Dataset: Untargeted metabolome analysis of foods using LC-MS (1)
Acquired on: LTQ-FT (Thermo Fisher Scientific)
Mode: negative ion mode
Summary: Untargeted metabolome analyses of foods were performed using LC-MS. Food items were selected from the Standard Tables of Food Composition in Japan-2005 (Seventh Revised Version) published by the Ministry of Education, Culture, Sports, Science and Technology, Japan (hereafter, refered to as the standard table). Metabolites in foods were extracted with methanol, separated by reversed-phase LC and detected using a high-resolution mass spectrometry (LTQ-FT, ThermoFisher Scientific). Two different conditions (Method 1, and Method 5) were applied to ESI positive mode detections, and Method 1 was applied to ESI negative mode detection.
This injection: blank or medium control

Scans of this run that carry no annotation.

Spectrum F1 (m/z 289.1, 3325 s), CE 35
strong (>30%): 271.3
medium (5-30%): 253.2
weak (<5%): 227.2 245.3 255.1 261.9

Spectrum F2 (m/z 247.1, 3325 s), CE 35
strong (>30%): 229.2
weak (<5%): 203.0 231.2

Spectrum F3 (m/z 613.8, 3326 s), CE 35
strong (>30%): 568.2 577.8 581.1 595.4 596.3
medium (5-30%): 269.1 288.3 322.9 354.9 370.2 384.7 389.4 399.5 440.3 471.4 515.6 517.5 523.0 528.4 537.8 545.2 546.2 556.7 557.3 592.3 593.1 604.4 614.1

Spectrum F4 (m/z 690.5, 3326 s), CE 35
strong (>30%): 413.8 662.4 669.8 672.1 672.8
medium (5-30%): 213.1 345.2 598.4 603.5 608.0 618.9 621.9 630.1 644.1 645.0 645.9 647.2 658.8 666.9 681.1 690.6

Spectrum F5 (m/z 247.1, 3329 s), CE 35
strong (>30%): 229.2
weak (<5%): 203.4 210.8 231.2

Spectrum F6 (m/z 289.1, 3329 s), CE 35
strong (>30%): 271.3
medium (5-30%): 253.1
weak (<5%): 131.3 227.2 243.0 245.2 255.1 272.2

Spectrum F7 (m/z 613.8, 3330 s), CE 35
strong (>30%): 545.9 567.9 569.1 570.0 595.2 596.0
medium (5-30%): 283.1 295.2 358.1 371.3 409.5 455.7 465.4 491.3 500.0 523.4 530.4 545.0 546.8 566.7 581.3 583.4 585.1 589.1 590.8 591.5 593.2 613.9

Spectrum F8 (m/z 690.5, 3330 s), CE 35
strong (>30%): 609.9 654.5 672.2 673.1 674.6
medium (5-30%): 246.0 359.0 405.5 443.9 528.0 537.8 573.2 576.9 582.2 595.4 597.8 598.9 602.2 622.9 625.6 626.3 627.1 632.0 643.9 645.0 652.0 658.9 690.8

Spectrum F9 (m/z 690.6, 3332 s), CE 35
strong (>30%): 644.9 661.3 672.3 673.5
medium (5-30%): 355.2 386.2 444.3 474.2 540.9 548.1 550.4 562.3 582.2 584.9 594.4 597.1 614.9 617.1 617.8 627.1 632.1 646.3 654.0 659.6

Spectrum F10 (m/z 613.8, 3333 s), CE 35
strong (>30%): 469.3 525.5 567.7 569.2 577.8 580.6 581.4 595.2 595.9 604.9
medium (5-30%): 216.7 378.2 421.3 439.0 450.5 481.3 500.1 526.3 528.1 534.9 549.3 550.0 551.6 553.4 566.8 573.7 586.1 597.3

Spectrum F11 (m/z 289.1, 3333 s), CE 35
strong (>30%): 271.3
medium (5-30%): 253.2
weak (<5%): 227.0 229.2 243.0 245.2 255.4 273.3 280.9

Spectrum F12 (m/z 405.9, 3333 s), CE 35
strong (>30%): 391.0
medium (5-30%): 359.2 369.9 387.3 388.2 389.2 392.0
weak (<5%): 271.3 301.4 311.0 325.4 326.4 333.0 335.8 338.0 341.4 355.0 356.4 360.2 361.7 362.4 371.2 374.1 375.9 377.2 396.6 405.8

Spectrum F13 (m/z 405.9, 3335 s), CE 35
strong (>30%): 391.0
medium (5-30%): 311.5 355.2 359.2 369.8 387.1 388.0 388.9 392.0
weak (<5%): 177.0 207.3 235.0 279.7 291.2 293.1 299.4 317.1 320.1 342.8 348.0 360.1 361.8 363.0 364.3 368.0 370.5 372.7 374.9

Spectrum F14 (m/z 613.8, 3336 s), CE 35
strong (>30%): 225.9 289.1 357.2 439.3 499.1 556.1 568.0 575.0 576.3 579.5 590.4 591.1 595.6 596.4
medium (5-30%): 275.1 399.1 453.2 483.0 507.9 511.7 515.9 526.8 528.0 540.2 555.0 569.0 581.1 614.2

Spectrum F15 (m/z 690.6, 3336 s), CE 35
strong (>30%): 623.1 644.1 658.5 659.5 665.1 668.8 672.5 673.1
medium (5-30%): 233.0 358.4 514.2 586.9 589.9 593.2 595.1 628.3 646.8 653.8

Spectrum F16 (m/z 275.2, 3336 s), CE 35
strong (>30%): 257.2
medium (5-30%): 231.1
weak (<5%): 229.2 259.3

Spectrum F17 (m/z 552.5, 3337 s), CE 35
strong (>30%): 221.8 351.1 456.3 489.3 506.0 533.8
medium (5-30%): 275.2 328.4 349.5 368.2 404.1 410.2 420.1 455.2 462.8 464.9 470.4 476.1 478.0 484.0 491.0 497.9 508.3 509.1 513.9 516.3 520.4 529.4

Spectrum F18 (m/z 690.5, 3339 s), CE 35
strong (>30%): 672.4
medium (5-30%): 602.2 604.0 605.9 614.5 621.1 630.6 631.7 643.9 647.3 652.1 654.4 659.6 673.3 690.2
weak (<5%): 569.3 582.5 588.8 602.9 623.0 661.7

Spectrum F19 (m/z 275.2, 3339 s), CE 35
strong (>30%): 257.2
medium (5-30%): 231.2
weak (<5%): 175.1 229.2 259.1 271.1

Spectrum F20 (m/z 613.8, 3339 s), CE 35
strong (>30%): 505.0 545.1 553.4 567.3 569.2 581.3 591.9 595.7
medium (5-30%): 192.8 356.1 372.5 399.8 407.2 425.0 517.1 522.2 539.3 546.2 568.0 577.0 578.2 594.8 597.2 608.8 613.9

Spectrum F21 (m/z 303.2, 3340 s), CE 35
strong (>30%): 285.2
medium (5-30%): 257.1 259.0 267.1
weak (<5%): 96.9 131.0 139.4 160.9 173.0 209.0 245.3 267.7 269.3 274.9 287.3 290.7

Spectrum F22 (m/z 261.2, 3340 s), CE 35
strong (>30%): 243.1
medium (5-30%): 244.0
weak (<5%): 146.8 181.3 199.1 214.9 217.0 224.8 235.0 240.9 245.6

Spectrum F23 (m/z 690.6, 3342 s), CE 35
strong (>30%): 622.1 626.2 646.0 657.7 671.9 690.7
medium (5-30%): 253.6 305.4 430.1 431.8 464.4 489.1 526.2 529.5 592.5 594.0 598.4 600.8 614.8 629.7 632.8 642.7 645.1 646.8 650.6 658.5 668.4 672.7

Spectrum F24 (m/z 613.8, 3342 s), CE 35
strong (>30%): 567.0 567.9 595.7
medium (5-30%): 251.9 252.8 330.3 349.5 441.1 451.0 477.9 518.9 525.2 528.5 529.1 533.3 533.9 549.4 561.4 569.1 578.4 582.2
weak (<5%): 393.0 501.4 539.5 557.6 558.9 560.6 604.4

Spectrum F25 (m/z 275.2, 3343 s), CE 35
strong (>30%): 257.1
weak (<5%): 155.0 231.0 239.2 259.1

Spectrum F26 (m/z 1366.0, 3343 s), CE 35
strong (>30%): 1326.7 1347.9

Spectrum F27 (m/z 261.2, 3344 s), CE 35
strong (>30%): 243.1
medium (5-30%): 217.0
weak (<5%): 199.0 215.0 223.0 226.0 231.9 244.1 245.1

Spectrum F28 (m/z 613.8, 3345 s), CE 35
strong (>30%): 345.3 423.2 568.0 575.6 578.1 592.4 594.9 596.1
medium (5-30%): 343.8 456.4 469.2 473.3 483.0 494.2 511.3 517.4 525.3 545.1 546.3 550.0 552.2 555.4 569.3 569.9 596.9

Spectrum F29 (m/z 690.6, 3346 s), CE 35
strong (>30%): 603.2 661.7 671.8
medium (5-30%): 347.2 412.9 536.9 552.7 582.0 594.1 598.9 602.3 606.8 633.0 634.1 642.6 644.2 645.1 646.2 654.1 655.0 663.4 672.7 690.5
weak (<5%): 342.2 363.1 670.7

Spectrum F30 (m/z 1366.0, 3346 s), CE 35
strong (>30%): 1252.2 1286.2
medium (5-30%): 1345.8

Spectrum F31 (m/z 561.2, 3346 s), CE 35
strong (>30%): 515.0 525.2 532.8 542.7 543.4
medium (5-30%): 309.0 347.3 357.3 367.0 442.2 447.2 459.9 463.3 473.4 476.6 482.3 488.0 490.2 497.0 509.8 515.7 517.8 525.9 530.7 544.0 552.3

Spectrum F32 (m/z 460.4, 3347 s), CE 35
strong (>30%): 398.0 414.1 416.2 417.3 424.1 442.1 452.0
medium (5-30%): 181.9 232.1 242.1 255.3 286.1 293.7 330.2 347.1 364.1 372.0 377.6 385.2 400.2 400.8 402.3 415.4 422.0 425.4 435.8 443.1 444.0

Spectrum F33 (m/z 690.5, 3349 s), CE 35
strong (>30%): 631.2 643.9 667.5 668.3 673.0 690.6
medium (5-30%): 451.9 471.1 558.2 561.5 572.3 587.3 594.5 603.2 621.7 630.2 651.8 654.1 662.2 666.5 669.9 672.3 675.0 682.4
weak (<5%): 437.2 584.0 598.0

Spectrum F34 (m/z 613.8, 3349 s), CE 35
strong (>30%): 413.3 520.8 527.9 566.9 595.2 596.2
medium (5-30%): 305.4 311.2 342.0 357.2 434.6 443.2 478.2 512.7 518.1 524.8 545.8 551.4 555.2 567.7 568.4 570.9 574.2 576.8 586.6 588.6 603.9
weak (<5%): 324.0

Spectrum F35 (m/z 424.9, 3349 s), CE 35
strong (>30%): 381.2 406.9 415.5
medium (5-30%): 157.0 254.9 284.1 287.0 311.0 313.0 318.9 325.1 329.3 339.1 344.4 351.4 355.3 356.7 361.3 362.4 379.4 380.3 386.2 388.4 389.3 396.4 405.2 407.6 423.2

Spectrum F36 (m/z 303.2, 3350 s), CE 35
strong (>30%): 285.3
medium (5-30%): 267.1
weak (<5%): 172.9 201.3 211.0 241.3 243.2 257.0 258.9 269.1 274.9

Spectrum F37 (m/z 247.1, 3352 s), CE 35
strong (>30%): 229.2
weak (<5%): 231.2

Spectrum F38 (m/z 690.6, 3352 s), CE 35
strong (>30%): 361.1 644.0 645.0 647.1 652.4 681.8 682.7
medium (5-30%): 391.2 600.9 609.0 622.4 626.6 629.9 663.3 667.8 671.8 672.9 690.5

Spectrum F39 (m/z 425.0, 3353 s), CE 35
strong (>30%): 294.0 379.1 381.2 388.3 406.5 407.4
medium (5-30%): 164.9 277.3 279.0 289.1 307.9 329.3 332.3 337.0 341.0 357.0 361.1 364.7 365.6 367.1 381.9 383.3 386.3 387.4 389.4 405.2 409.1
weak (<5%): 301.0

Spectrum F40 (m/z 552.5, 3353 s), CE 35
strong (>30%): 221.9 339.2 420.0 461.3 478.8 483.8 506.1 506.9 508.2 509.0 514.0 516.1 534.0 535.2 543.3
medium (5-30%): 216.2 352.2 355.2 392.1 433.5 438.4 446.7 455.1 456.4 473.1 485.2 492.8 538.7

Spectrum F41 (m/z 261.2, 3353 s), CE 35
strong (>30%): 243.2
weak (<5%): 198.9 215.0 217.1 225.1 233.3 245.0

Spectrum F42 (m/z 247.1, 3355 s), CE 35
strong (>30%): 229.2
weak (<5%): 200.9 231.1

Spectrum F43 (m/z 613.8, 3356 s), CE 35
strong (>30%): 567.0 567.7 595.4 605.4
medium (5-30%): 255.0 325.3 357.5 360.9 423.3 458.0 469.2 489.3 490.5 501.1 509.0 511.3 514.1 518.2 521.1 531.6 540.2 545.3 554.9 568.4 577.1 577.9 585.4 596.2

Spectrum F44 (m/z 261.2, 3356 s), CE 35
strong (>30%): 243.1
weak (<5%): 173.1 184.1 215.1 217.0 225.0 244.0 245.2

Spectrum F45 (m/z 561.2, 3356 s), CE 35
strong (>30%): 504.1 515.3 537.5 543.6
medium (5-30%): 183.1 193.2 257.4 295.3 303.1 329.3 378.2 387.2 397.5 415.8 428.4 433.7 455.1 457.4 472.5 491.6 493.2 495.1 498.4 514.7 523.4 525.4 538.4 542.6

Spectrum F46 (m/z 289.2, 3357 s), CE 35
strong (>30%): 271.2
medium (5-30%): 245.2
weak (<5%): 215.3 217.0 253.2 253.9 258.7 272.0 273.2

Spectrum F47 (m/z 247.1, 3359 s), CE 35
strong (>30%): 229.1
weak (<5%): 202.9 231.1

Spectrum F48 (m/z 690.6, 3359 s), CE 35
strong (>30%): 643.9 667.1 672.2 683.8 690.8
medium (5-30%): 478.8 592.6 606.7 628.0 633.0 634.8 645.0 646.4 653.8 663.0 668.0 669.0 672.8 674.8

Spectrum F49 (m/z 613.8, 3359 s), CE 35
strong (>30%): 465.2 471.1 535.4 538.4 552.0 563.7 565.4 566.8 567.8 572.0 578.2 586.0 595.3
medium (5-30%): 343.5 365.2 413.6 466.8 517.3 520.8 526.1 528.1 545.8 552.8 576.3 577.1 596.3 598.3 613.7

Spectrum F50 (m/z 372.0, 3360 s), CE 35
strong (>30%): 336.0 353.3
medium (5-30%): 148.9 205.2 223.3 241.2 282.2 325.1 328.0 329.1 337.3 354.3
weak (<5%): 215.2 266.1 327.4 334.9 356.6

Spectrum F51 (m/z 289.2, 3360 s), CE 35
strong (>30%): 271.2
medium (5-30%): 245.0
weak (<5%): 87.0 97.0 193.1 195.1 215.2 243.3 253.0 254.0 273.3
